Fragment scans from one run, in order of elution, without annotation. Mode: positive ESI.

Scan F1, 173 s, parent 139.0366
68.0515: 53
72.9368: 230
84.0785: 161
93.0455: 293
95.0598: 170
95.9734: 82
97.9686: 1000

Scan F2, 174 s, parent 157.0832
63.0012: 587
67.8809: 133
72.9353: 661
72.9854: 769
73.0538: 102
74.9304: 236
87.9656: 76
88.0210: 71
88.9805: 686
92.9647: 507
102.0125: 365
113.9618: 473
116.9769: 558
117.9340: 349
130.9220: 64
143.9288: 1000
143.9969: 44

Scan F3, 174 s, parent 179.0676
95.0340: 847
95.0600: 63
95.9718: 1000
98.0272: 120
99.9350: 930
99.9620: 76
111.0903: 752
120.9520: 479
122.0574: 601
134.9973: 425
138.9648: 653
146.0352: 697
149.0986: 245
175.0087: 97

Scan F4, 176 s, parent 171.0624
68.0489: 126
86.1225: 52
86.9522: 179
88.9538: 67
89.9377: 64
90.9033: 1000
91.1159: 41
96.0782: 271
96.9584: 198
104.9552: 66
110.9754: 164
113.0156: 72
129.9337: 157
131.9292: 176

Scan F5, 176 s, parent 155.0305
66.9832: 346
69.0434: 304
69.0576: 43
72.9858: 531
73.0027: 92
73.0657: 79
74.9294: 997
74.9570: 73
82.0519: 388
82.9801: 481
82.9994: 87
111.0108: 259
116.9753: 1000

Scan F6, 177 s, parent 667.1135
109.0341: 341
112.0526: 190
161.9426: 61
173.0728: 95
176.1110: 74
183.0852: 52
226.0112: 37
252.9999: 100
254.8932: 82
272.0724: 36
296.0808: 170
316.0152: 57
362.0371: 148
366.4020: 66
368.9422: 164
390.9554: 364
486.5661: 37
496.0248: 37
503.2416: 72
538.0685: 249
538.8964: 43
540.0632: 103
542.8424: 79
547.9144: 148
571.7137: 243
650.0931: 208
652.0753: 83
667.1127: 1000

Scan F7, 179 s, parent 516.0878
169.1303: 221
169.1445: 90
245.0622: 229
384.9037: 323
387.0422: 1000
387.1018: 75
388.0432: 416
388.0881: 40
422.8202: 304
441.2442: 81
481.1107: 427

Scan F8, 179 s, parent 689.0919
60.9159: 97
215.0764: 74
328.8847: 66
351.0352: 289
352.0509: 346
384.0213: 402
388.6774: 307
389.7128: 42
390.8210: 126
394.9851: 200
505.5408: 94
508.3844: 146
508.8003: 150
562.0197: 144
562.1019: 25
563.0355: 89
630.8193: 149
648.2747: 51
673.8613: 162
689.0912: 1000

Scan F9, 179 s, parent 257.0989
74.0583: 1000
74.0833: 146
74.0968: 48
80.9460: 214
82.9443: 547
98.1101: 114
157.1266: 236
163.0957: 127
171.1076: 650
171.1391: 75
212.0644: 433

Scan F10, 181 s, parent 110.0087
66.0201: 1000
66.0651: 48
66.9404: 598
69.0773: 93
81.9365: 354

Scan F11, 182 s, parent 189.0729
62.9783: 52
63.0671: 104
69.0340: 621
85.0716: 144
88.9808: 699
93.0581: 1000
93.0966: 43
99.0005: 169
99.0113: 58
171.0644: 247

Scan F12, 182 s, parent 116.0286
60.9845: 820
72.9854: 173
73.0334: 200
90.9019: 754
98.9593: 301
102.0326: 1000

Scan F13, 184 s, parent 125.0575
61.9093: 78
66.9712: 52
84.9590: 1000
84.9853: 92
95.0609: 105
96.9596: 239

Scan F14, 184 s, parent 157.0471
60.9855: 351
68.0573: 62
70.9585: 590
71.9552: 119
72.9358: 160
72.9864: 1000
74.9298: 151
88.9805: 284
91.0542: 77
100.9291: 227
110.9722: 266

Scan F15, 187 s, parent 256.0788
82.9438: 664
101.0168: 282
104.1064: 447
123.1139: 443
137.9970: 198
139.9902: 1000
140.0354: 56
154.9774: 208
169.0148: 103
196.9581: 235
198.1117: 464
198.9238: 521
198.9678: 44
203.8122: 60
212.0745: 135

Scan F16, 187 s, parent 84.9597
63.9977: 274
67.0543: 1000
67.2261: 152
68.5191: 219
77.3190: 193

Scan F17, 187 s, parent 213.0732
64.9685: 186
70.9567: 1000
82.9451: 799
82.9964: 42
88.9529: 616
88.9837: 45
92.9650: 654
112.9675: 305
112.9945: 53
113.0241: 94
115.0651: 123
124.8953: 167
129.0107: 486
129.9705: 135
138.0878: 187
140.0662: 110
140.9945: 161
156.9554: 294
194.8728: 44
196.1002: 200

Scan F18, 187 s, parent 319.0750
60.0553: 12
94.0230: 8
120.0284: 20
162.8339: 12
246.2248: 6
248.0411: 7
249.1327: 7
319.0756: 1000

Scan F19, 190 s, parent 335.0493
112.1096: 1000
114.9537: 746
185.8847: 190
186.8228: 327
197.8564: 208
216.7921: 81
218.0400: 116
232.8677: 234
236.8344: 349
236.8750: 40
246.7331: 219
253.1517: 134
253.1738: 59
254.9321: 126
264.0029: 125
283.3160: 153
321.0270: 59
335.0482: 593

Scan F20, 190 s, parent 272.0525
99.9616: 389
123.1002: 898
127.0230: 918
127.0548: 78
141.0302: 727
141.0540: 133
142.9993: 499
143.0237: 103
153.9868: 1000
154.0380: 51
158.0449: 52
182.9564: 62
214.9112: 310
227.0428: 115

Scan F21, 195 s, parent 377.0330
84.0779: 1000
84.9587: 861
85.0045: 65
109.0636: 397
153.0236: 785
153.0758: 47
170.1537: 177
203.8409: 66
206.2573: 191
244.9656: 89
248.0244: 199
319.0755: 660
319.6726: 52
320.0777: 639

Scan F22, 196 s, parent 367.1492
83.0392: 277
83.0567: 49
122.0697: 590
122.0987: 72
181.2262: 54
184.0750: 104
192.9622: 1000
193.0365: 66
208.0787: 855
229.0971: 179
231.0839: 696
232.1297: 202
247.1102: 446
310.9304: 155
332.1123: 208

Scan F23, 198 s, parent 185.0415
75.0534: 43
82.0643: 377
84.9590: 206
85.9445: 198
95.9735: 341
98.0132: 118
98.9597: 201
99.9675: 301
100.9562: 1000
101.0162: 182
101.9613: 60
103.9745: 115
120.9943: 114
136.9826: 215
168.9922: 53

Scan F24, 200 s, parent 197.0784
60.0433: 856
60.0777: 43
120.9507: 774
122.9488: 793
122.9958: 73
138.9169: 503
140.9138: 1000
140.9599: 73

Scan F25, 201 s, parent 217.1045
83.0603: 432
84.0430: 371
84.9591: 400
97.0266: 336
97.1162: 116
97.1302: 200
118.9184: 1000
118.9811: 56
124.9752: 96
140.9371: 609
143.0715: 440
147.0763: 354
147.1099: 54
155.0710: 152
160.9156: 71
182.9200: 152
202.0825: 77
217.1048: 781

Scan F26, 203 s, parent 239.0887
67.0543: 269
74.9308: 800
113.9636: 182
138.0626: 642
152.9040: 592
183.0592: 315
192.0795: 733
192.1157: 116
192.1441: 52
208.0996: 185
208.1311: 42
221.0698: 1000
221.1070: 84

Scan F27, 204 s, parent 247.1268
72.0788: 246
77.0134: 921
77.0531: 59
118.0915: 545
118.1176: 60
118.1325: 54
144.9169: 819
144.9483: 76
146.9662: 613
160.9094: 270
160.9307: 70
188.9021: 417
212.9455: 856
215.0905: 1000
215.1583: 42
230.1032: 357

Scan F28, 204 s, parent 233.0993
60.0025: 161
69.0672: 747
76.9259: 963
76.9707: 43
77.0154: 1000
77.0529: 45
85.0977: 112
95.0280: 899
95.0632: 76
100.9886: 254
111.0815: 851
111.1302: 109
111.8931: 999
116.9777: 641
117.0082: 55
131.8541: 141
133.9079: 650
136.0583: 102
138.0903: 152
152.0040: 256
155.0674: 312
166.0639: 562
166.0957: 98
174.9547: 546
198.9254: 288
215.0856: 497
216.9422: 361

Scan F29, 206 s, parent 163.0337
62.9804: 1000
63.0100: 54
75.0029: 71
86.0162: 327
120.0845: 61
122.0945: 140
122.1353: 49
146.9557: 228
148.1148: 80

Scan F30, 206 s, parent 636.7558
237.7343: 45
348.6720: 18
415.9202: 48
420.9267: 50
422.1032: 300
422.3049: 37
451.1881: 29
485.1235: 45
511.5166: 21
512.0858: 51
529.7747: 41
543.8618: 31
577.3505: 30
583.7668: 396
601.6663: 38
624.0916: 47
636.7520: 1000

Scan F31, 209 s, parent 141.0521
60.9862: 1000
72.9353: 63
72.9854: 162
85.9381: 88
95.9522: 124
96.9729: 48
97.9675: 623
98.9706: 65
100.9309: 404

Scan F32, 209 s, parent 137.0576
60.9864: 346
61.0001: 87
63.0430: 115
66.0754: 101
93.0457: 710
93.0643: 174
97.0632: 517
97.0910: 42
118.9216: 1000
121.0374: 917

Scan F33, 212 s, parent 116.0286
60.9860: 1000
61.0196: 62
70.0639: 217
71.9267: 326
72.0819: 823
75.0010: 934
96.9933: 543

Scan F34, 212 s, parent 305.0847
144.0661: 74
152.9602: 303
164.9188: 104
173.0439: 1000
173.7915: 46
179.0482: 209
208.1016: 58
231.1037: 100
233.0366: 162

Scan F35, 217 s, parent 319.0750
68.9838: 52
69.0195: 5
84.9610: 12
86.0588: 59
114.9221: 28
135.0307: 50
139.0049: 77
139.0319: 10
155.0057: 34
155.0311: 6
165.0534: 44
190.1217: 71
192.8436: 19
210.9918: 13
232.2358: 11
236.8340: 31
254.9476: 52
319.0756: 1000

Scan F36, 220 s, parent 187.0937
73.9397: 68
82.9971: 306
84.0517: 443
84.9580: 571
96.9605: 1000
100.9571: 264
104.1014: 48
108.0789: 225
143.0626: 497
187.0941: 147

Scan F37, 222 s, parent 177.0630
72.9392: 138
73.9546: 98
90.9011: 125
92.9637: 81
118.9221: 177
120.9529: 1000
121.0766: 69
133.0505: 43
134.0954: 109
139.0979: 45
148.0625: 523
177.0608: 236

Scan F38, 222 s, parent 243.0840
74.9315: 606
77.0168: 211
83.9756: 194
109.0234: 957
109.0540: 67
109.0830: 42
115.0378: 754
115.0824: 49
123.0423: 195
130.8865: 167
142.8819: 77
151.0377: 58
163.8378: 95
185.9086: 47
243.0828: 1000

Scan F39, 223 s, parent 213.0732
84.9584: 375
92.9681: 746
96.9594: 313
101.9387: 1000
145.0069: 180
155.0625: 211
156.9536: 142
158.0801: 353
158.9890: 354
167.0001: 231
198.1110: 67

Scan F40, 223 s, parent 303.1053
62.9947: 136
69.0329: 547
95.9636: 440
117.0229: 501
124.0154: 325
124.0371: 60
125.9624: 725
130.9989: 731
151.0039: 227
153.9074: 91
159.0262: 483
166.0600: 424
166.9993: 1000
180.0101: 241
233.8722: 362

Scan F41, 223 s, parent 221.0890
88.0377: 775
88.9527: 158
90.9756: 277
103.0212: 189
122.0101: 151
134.9098: 141
143.9177: 1000
143.9484: 95
143.9636: 69
151.9241: 499
152.0292: 184
163.8979: 330
203.9980: 718
205.1310: 937

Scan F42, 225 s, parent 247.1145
67.9793: 1000
84.9596: 359
84.9860: 45
99.0425: 217
99.0595: 57
124.0735: 304
131.0015: 602
132.0033: 808
132.0467: 75
134.8905: 465
139.9513: 45
147.0015: 361
147.0315: 74
147.0933: 216
155.0713: 663
156.8658: 158
173.0459: 190
174.9674: 272
177.9991: 167
183.0559: 467
184.9213: 561
186.0231: 916
186.0776: 44
198.9320: 698
247.1159: 146

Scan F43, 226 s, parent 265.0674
62.9809: 364
82.9426: 139
111.0714: 620
120.0414: 179
121.0637: 245
130.8577: 149
137.9358: 45
166.8687: 136
173.0188: 1000
173.0764: 47
173.8004: 114
176.0179: 245
181.1801: 44
207.8259: 161
210.0499: 183
210.0747: 54
229.0813: 98
234.1749: 93
265.0666: 171

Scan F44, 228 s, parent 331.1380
86.9068: 544
131.0029: 54
137.1137: 91
158.0875: 69
158.8542: 76
163.9694: 169
176.0889: 199
177.0617: 1000
177.8071: 66
178.8236: 52
244.2252: 42
256.2845: 47
259.0457: 266
265.0647: 95
285.9581: 278
315.2395: 52

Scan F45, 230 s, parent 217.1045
60.0516: 677
90.9675: 1000
91.0063: 55
97.9623: 478
136.9298: 987
136.9805: 51
137.9635: 247
141.1488: 51
159.9287: 455
159.9872: 40
198.8859: 275
198.9286: 975
198.9815: 45

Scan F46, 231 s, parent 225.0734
111.9674: 681
111.9973: 64
119.8725: 657
166.9563: 452
189.0216: 1000
189.0836: 64
196.1331: 385

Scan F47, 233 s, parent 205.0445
62.9814: 1000
103.0124: 989
128.8924: 49
129.9706: 403
134.0939: 98
138.9639: 54
147.0024: 476
148.9028: 56
166.8703: 90
188.9022: 94

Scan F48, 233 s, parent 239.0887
107.0839: 349
109.9901: 1000
110.0748: 129
119.0839: 248
148.0742: 683
148.1137: 56
152.9044: 667
172.8634: 154
214.8587: 456
223.8740: 300
223.9240: 55

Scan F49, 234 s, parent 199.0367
62.0602: 479
87.9590: 138
89.9056: 679
96.9978: 148
97.8858: 120
98.0005: 1000
98.0348: 43
98.0579: 116
98.0648: 103
102.0881: 153
111.9621: 116
117.9387: 186
124.9924: 357
140.9472: 265
142.9904: 546
143.9235: 107
158.0895: 857

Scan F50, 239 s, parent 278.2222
72.0806: 857
72.1005: 120
84.0781: 481
110.0069: 607
136.9330: 472
147.0118: 326
162.8354: 231
164.8975: 577
167.9385: 211
174.9817: 523
186.1247: 220
191.8307: 504
191.8444: 348
204.1370: 414
204.9729: 404
218.8897: 495
220.0602: 157
220.8989: 893
220.9405: 136
227.0473: 504
231.8636: 512
231.9064: 51
232.1387: 96
262.8592: 1000

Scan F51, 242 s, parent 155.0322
63.0014: 292
67.0530: 161
71.9563: 426
72.9867: 1000
73.0211: 42
81.0690: 349
84.9589: 195
96.9356: 131
96.9948: 110
113.9375: 135
116.9735: 215
120.9519: 285
123.1154: 146

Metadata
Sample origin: Homo sapiens
Instrument: 6540 Q-TOF LC/MS
Material: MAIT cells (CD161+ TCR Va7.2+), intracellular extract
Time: 16 h
Treatment: anti-CD3/CD28 antibodies
Data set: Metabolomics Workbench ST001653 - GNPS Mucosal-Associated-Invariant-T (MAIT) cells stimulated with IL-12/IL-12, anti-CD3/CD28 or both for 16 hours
